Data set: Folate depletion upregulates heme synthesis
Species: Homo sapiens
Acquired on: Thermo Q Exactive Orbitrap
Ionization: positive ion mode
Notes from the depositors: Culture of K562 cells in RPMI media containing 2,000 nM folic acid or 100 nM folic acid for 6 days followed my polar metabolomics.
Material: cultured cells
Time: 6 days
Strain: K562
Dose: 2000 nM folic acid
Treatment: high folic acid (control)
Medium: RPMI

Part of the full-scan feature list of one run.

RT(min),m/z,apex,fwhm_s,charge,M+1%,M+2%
14.67,118.086,2.8e6,249,-,-,-
14.67,146.165,2.4e6,120,-,-,-
14.78,74.097,3.1e6,11,1,4,-
16.05,74.097,2.5e6,9,1,4,-
16.05,146.165,2.5e6,109,-,-,-
16.27,74.097,2.2e6,11,1,5,-
16.96,146.165,2.0e6,28,-,-,-
17.91,158.166,3.2e6,87,1,9,-
18.09,74.097,1.8e6,15,1,5,-
18.20,146.165,2.1e6,61,-,-,-
18.68,146.165,2.0e6,26,-,-,-
18.96,252.928,2.5e6,26,-,-,-
18.96,435.855,1.8e6,19,-,-,-
18.96,128.949,1.8e6,13,-,-,-
19.00,128.954,2.6e8,26,1,1,1
19.00,234.918,8.3e7,26,1,2,1
19.00,274.910,7.2e7,24,1,2,2
19.00,340.882,4.4e7,21,-,-,-
19.00,380.875,2.8e7,21,1,4,2
19.00,446.846,2.3e7,19,1,5,3
19.00,486.839,1.3e7,19,1,5,6
19.00,552.811,1.2e7,19,1,5,2
19.00,658.775,5.4e6,17,1,9,-
19.00,592.803,5.2e6,19,1,6,11
19.00,208.939,4.5e6,26,-,-,-
19.00,636.793,4.2e6,19,1,8,4
19.00,530.830,4.2e6,19,1,8,-
19.00,508.847,4.1e6,19,1,6,4
19.00,314.903,3.1e6,24,-,-,-
19.00,698.793,2.3e6,17,1,10,-
19.00,720.775,2.2e6,19,1,12,-
19.00,764.739,2.1e6,19,1,10,-
19.00,393.864,1.8e6,19,-,-,-
19.00,358.893,1.7e6,21,-,-,-
19.00,698.766,1.7e6,19,-,-,-
19.04,168.946,2.2e7,26,1,1,1
19.04,614.811,3.2e6,19,-,-,-
19.07,424.865,7.5e6,21,-,-,-
19.07,402.883,6.1e6,21,-,-,-
19.07,318.900,6.0e6,26,1,4,3
